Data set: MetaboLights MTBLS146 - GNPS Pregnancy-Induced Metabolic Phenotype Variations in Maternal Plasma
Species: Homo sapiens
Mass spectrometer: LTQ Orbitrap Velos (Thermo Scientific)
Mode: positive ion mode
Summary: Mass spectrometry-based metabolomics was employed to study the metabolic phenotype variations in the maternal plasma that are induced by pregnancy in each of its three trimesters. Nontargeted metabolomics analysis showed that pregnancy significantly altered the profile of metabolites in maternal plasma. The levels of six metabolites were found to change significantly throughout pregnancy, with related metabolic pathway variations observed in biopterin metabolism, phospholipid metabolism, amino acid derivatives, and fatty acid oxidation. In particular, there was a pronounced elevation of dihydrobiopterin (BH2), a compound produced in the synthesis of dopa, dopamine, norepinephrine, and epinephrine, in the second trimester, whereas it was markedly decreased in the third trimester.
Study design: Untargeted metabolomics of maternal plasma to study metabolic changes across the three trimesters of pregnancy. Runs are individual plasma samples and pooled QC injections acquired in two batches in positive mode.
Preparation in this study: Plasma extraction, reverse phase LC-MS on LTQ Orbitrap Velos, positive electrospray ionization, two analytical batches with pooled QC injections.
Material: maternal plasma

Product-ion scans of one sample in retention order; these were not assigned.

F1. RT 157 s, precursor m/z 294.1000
160.111 (100), 161.070 (68), 132.084 (17), 248.139 (10), 133.110 (9), 247.176 (7)

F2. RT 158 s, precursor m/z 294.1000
160.104 (100), 161.068 (76), 132.110 (19), 248.136 (12), 133.106 (9), 247.153 (6)

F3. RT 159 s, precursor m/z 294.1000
160.105 (100), 161.094 (55), 132.094 (18), 248.163 (9), 247.127 (8), 133.119 (7)

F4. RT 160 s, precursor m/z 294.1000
160.073 (100), 161.033 (59), 132.072 (16), 248.125 (10), 133.082 (9), 247.125 (7)

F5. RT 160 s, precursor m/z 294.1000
160.089 (100), 161.054 (74), 132.098 (19), 248.153 (11), 133.079 (10), 247.143 (6)

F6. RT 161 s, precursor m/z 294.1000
160.116 (100), 161.069 (71), 132.092 (18), 248.167 (12), 133.102 (9), 247.147 (7)

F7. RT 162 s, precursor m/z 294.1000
160.055 (100), 161.046 (55), 132.088 (17), 248.106 (8), 133.078 (8), 247.117 (7)

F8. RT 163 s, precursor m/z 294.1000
160.089 (100), 161.067 (50), 132.104 (17), 247.146 (8), 248.162 (7), 133.093 (6)

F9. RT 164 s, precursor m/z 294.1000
160.044 (100), 161.078 (51), 132.109 (16), 248.135 (9), 247.110 (9), 133.102 (7)

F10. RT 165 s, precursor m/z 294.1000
160.049 (100), 161.067 (56), 132.077 (18), 248.145 (10), 247.119 (7), 133.088 (6)

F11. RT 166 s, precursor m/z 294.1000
160.073 (100), 161.038 (68), 132.072 (18), 248.149 (13), 133.094 (9), 247.141 (8)

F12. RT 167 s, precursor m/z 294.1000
160.039 (100), 161.041 (73), 132.095 (17), 248.109 (10), 133.059 (9), 247.104 (6)

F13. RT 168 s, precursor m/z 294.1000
160.070 (100), 161.081 (70), 132.100 (18), 248.132 (12), 133.096 (9), 247.145 (6)

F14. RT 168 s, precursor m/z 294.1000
160.071 (100), 161.048 (63), 132.066 (18), 248.100 (10), 133.085 (8), 247.123 (7)

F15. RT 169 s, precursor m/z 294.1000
160.061 (100), 161.033 (57), 132.074 (17), 248.107 (9), 247.137 (8), 133.077 (7)

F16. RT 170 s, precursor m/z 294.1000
160.108 (100), 161.112 (73), 132.126 (18), 248.196 (11), 133.128 (9), 247.181 (7)

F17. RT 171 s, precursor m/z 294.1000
160.109 (100), 161.112 (67), 132.115 (17), 248.182 (11), 133.117 (9), 247.165 (7)

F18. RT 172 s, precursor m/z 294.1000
160.030 (100), 161.050 (45), 132.060 (16), 247.113 (8), 248.126 (7), 133.070 (5)

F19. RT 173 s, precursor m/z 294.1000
160.113 (100), 161.054 (68), 132.091 (18), 248.129 (10), 133.102 (8), 247.155 (6)

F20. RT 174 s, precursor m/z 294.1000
160.110 (100), 161.070 (75), 132.110 (19), 248.174 (14), 133.091 (9), 247.187 (7)

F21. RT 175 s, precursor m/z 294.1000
160.062 (100), 161.038 (56), 132.073 (17), 248.082 (9), 133.052 (7), 247.110 (7)

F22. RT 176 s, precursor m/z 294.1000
160.076 (100), 161.028 (56), 132.076 (18), 248.116 (8), 247.115 (7), 133.066 (6)

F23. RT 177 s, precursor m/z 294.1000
160.055 (100), 161.067 (72), 132.092 (18), 248.171 (11), 133.087 (9), 247.110 (7)

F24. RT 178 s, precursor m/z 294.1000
160.073 (100), 161.033 (73), 132.082 (18), 248.112 (11), 133.079 (9), 247.082 (7)

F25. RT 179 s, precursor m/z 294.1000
160.050 (100), 161.036 (72), 132.076 (17), 248.111 (11), 133.079 (10), 247.102 (6)

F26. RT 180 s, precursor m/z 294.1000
160.077 (100), 161.063 (62), 132.095 (16), 248.151 (9), 133.119 (7), 247.149 (7)

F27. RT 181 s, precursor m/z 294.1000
160.109 (100), 161.089 (50), 132.110 (18), 247.157 (9), 248.198 (8), 133.145 (6)

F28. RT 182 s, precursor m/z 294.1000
160.079 (100), 161.071 (50), 132.074 (18), 248.157 (9), 247.138 (8), 133.066 (6)

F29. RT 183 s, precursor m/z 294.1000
160.106 (100), 161.091 (65), 132.106 (18), 248.155 (10), 133.114 (9), 247.140 (7)

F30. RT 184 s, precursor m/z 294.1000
160.083 (100), 161.077 (46), 132.090 (18), 247.166 (8), 248.147 (6), 133.103 (6)

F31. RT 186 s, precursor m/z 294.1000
160.081 (100), 161.070 (51), 132.093 (17), 248.156 (9), 247.153 (7), 133.122 (7)

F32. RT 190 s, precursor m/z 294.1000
160.110 (100), 161.074 (73), 132.109 (18), 248.174 (12), 133.109 (9), 247.164 (6)

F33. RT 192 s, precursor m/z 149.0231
121.039 (100), 131.122 (32), 107.137 (12), 120.072 (7), 102.071 (7), 117.060 (7), 103.078 (4), 105.097 (3), 132.135 (3), 122.126 (3), 119.050 (2), 130.136 (2)

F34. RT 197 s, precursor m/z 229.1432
211.157 (100), 147.065 (48), 129.100 (36), 142.135 (29), 193.098 (13), 141.125 (4), 170.129 (2)

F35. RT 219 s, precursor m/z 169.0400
141.059 (100), 152.028 (31), 151.065 (11), 126.027 (8), 123.152 (5), 127.083 (5), 137.083 (4), 142.176 (4), 125.097 (3)

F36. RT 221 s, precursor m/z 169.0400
141.001 (100), 152.024 (38), 151.046 (17), 127.021 (9), 123.118 (8), 125.998 (7), 137.065 (6), 125.053 (6), 109.076 (5), 142.153 (2)

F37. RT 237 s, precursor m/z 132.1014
87.108 (100), 88.976 (10)

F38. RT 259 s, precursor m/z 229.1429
211.140 (100), 147.082 (43), 129.101 (39), 193.145 (12), 142.112 (12), 141.143 (4), 197.066 (2)

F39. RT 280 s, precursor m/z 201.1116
183.073 (100), 129.066 (95), 111.059 (28), 147.045 (8), 169.069 (4), 101.063 (4), 155.057 (2), 165.038 (2)

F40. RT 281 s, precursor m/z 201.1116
183.089 (100), 129.064 (99), 111.092 (28), 147.064 (6), 101.102 (4), 169.003 (3), 165.111 (2), 157.098 (2)

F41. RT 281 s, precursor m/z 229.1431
211.145 (100), 147.083 (46), 129.101 (34), 193.099 (13), 142.117 (8), 111.114 (7), 141.087 (4), 101.088 (3)

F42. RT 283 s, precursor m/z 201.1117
183.132 (100), 129.107 (100), 111.100 (30), 147.117 (7), 101.126 (4), 169.106 (3), 165.134 (3), 173.122 (2)

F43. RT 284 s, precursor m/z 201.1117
129.066 (100), 183.106 (100), 111.083 (30), 147.044 (7), 101.114 (5), 168.977 (3), 155.051 (3), 173.120 (2), 157.024 (2)

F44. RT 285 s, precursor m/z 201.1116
183.106 (100), 129.078 (97), 111.092 (28), 147.087 (8), 169.149 (3), 153.163 (3), 155.089 (2), 157.119 (2), 165.102 (2)

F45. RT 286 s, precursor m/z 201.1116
183.099 (100), 129.086 (99), 111.070 (29), 147.059 (8), 101.103 (3), 169.013 (3), 165.137 (3), 155.077 (2)

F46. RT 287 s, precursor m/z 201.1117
183.139 (100), 129.109 (98), 111.118 (29), 147.093 (6), 101.128 (5), 169.041 (3), 165.201 (3)

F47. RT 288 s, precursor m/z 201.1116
129.057 (100), 183.079 (99), 111.062 (29), 147.040 (7), 101.090 (4), 169.032 (4), 155.052 (3), 165.123 (3)

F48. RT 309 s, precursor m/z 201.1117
183.170 (100), 129.102 (96), 111.121 (27), 169.058 (5), 165.095 (3), 155.035 (3), 157.048 (2), 173.176 (2)

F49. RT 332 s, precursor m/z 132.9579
88.972 (100), 115.022 (26), 87.094 (24), 105.081 (20), 88.038 (12), 97.078 (8), 91.088 (7), 101.118 (6), 90.014 (4), 73.042 (3), 116.078 (2)

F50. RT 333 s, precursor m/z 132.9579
89.000 (100), 115.023 (27), 87.121 (26), 105.111 (22), 88.062 (13), 97.077 (9), 101.063 (5), 90.017 (5), 73.087 (3)

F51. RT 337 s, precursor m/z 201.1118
129.085 (100), 183.073 (97), 111.085 (30), 147.036 (7), 169.028 (6), 101.107 (5), 165.108 (3), 155.094 (3), 184.928 (3), 153.056 (2), 173.071 (2)

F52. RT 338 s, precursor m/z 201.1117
129.095 (100), 183.162 (100), 111.111 (28), 147.076 (7), 169.028 (5), 101.130 (4), 165.114 (3), 185.049 (3), 155.143 (2)

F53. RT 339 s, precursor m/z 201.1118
129.058 (100), 183.064 (97), 111.073 (31), 147.022 (7), 169.056 (5), 101.078 (5), 165.173 (3), 184.914 (3), 173.094 (3), 154.989 (2), 153.099 (2)

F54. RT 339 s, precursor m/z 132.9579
88.980 (100), 87.103 (25), 115.000 (25), 105.057 (20), 88.076 (11), 97.040 (7), 91.098 (7), 101.108 (6), 73.059 (4), 90.048 (3), 116.072 (2)

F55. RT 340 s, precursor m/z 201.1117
183.095 (100), 129.050 (99), 111.101 (29), 147.104 (7), 168.997 (6), 101.067 (4), 165.083 (3), 155.068 (2), 185.035 (2), 156.987 (2)

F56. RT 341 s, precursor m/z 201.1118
183.091 (100), 129.090 (95), 111.092 (27), 147.073 (7), 168.961 (5), 101.085 (4), 185.021 (3), 173.080 (2), 154.974 (2), 157.001 (2)

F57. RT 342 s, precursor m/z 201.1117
183.089 (100), 129.065 (98), 111.086 (30), 147.074 (7), 169.007 (5), 173.152 (3), 184.962 (3), 165.096 (3), 154.993 (2)

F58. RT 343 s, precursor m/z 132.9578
88.978 (100), 114.986 (25), 87.047 (23), 86.104 (19), 105.071 (18), 88.011 (13), 97.026 (12), 101.096 (6), 90.127 (4), 73.046 (4)

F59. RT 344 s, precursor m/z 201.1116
183.102 (100), 129.066 (93), 111.081 (31), 147.056 (7), 169.026 (6), 101.084 (4), 155.063 (3), 165.068 (2)

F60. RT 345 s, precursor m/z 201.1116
183.097 (100), 129.088 (99), 111.107 (30), 147.072 (7), 169.000 (5), 101.134 (4), 185.001 (3), 157.080 (2), 173.079 (2), 165.094 (2), 155.086 (2)

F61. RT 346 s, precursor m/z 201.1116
183.086 (100), 129.071 (95), 111.078 (27), 147.122 (7), 169.012 (5), 101.110 (4), 173.082 (3), 157.019 (2), 165.109 (2), 155.097 (2)

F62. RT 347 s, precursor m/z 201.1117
129.061 (100), 183.100 (98), 111.099 (29), 147.079 (7), 168.999 (5), 101.113 (4), 155.132 (3), 165.084 (3), 173.123 (2), 157.031 (2)

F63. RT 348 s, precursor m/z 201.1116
183.089 (100), 129.044 (100), 111.085 (28), 147.087 (7), 169.002 (5), 101.121 (4), 154.984 (3), 165.136 (2), 173.219 (2), 159.188 (2)
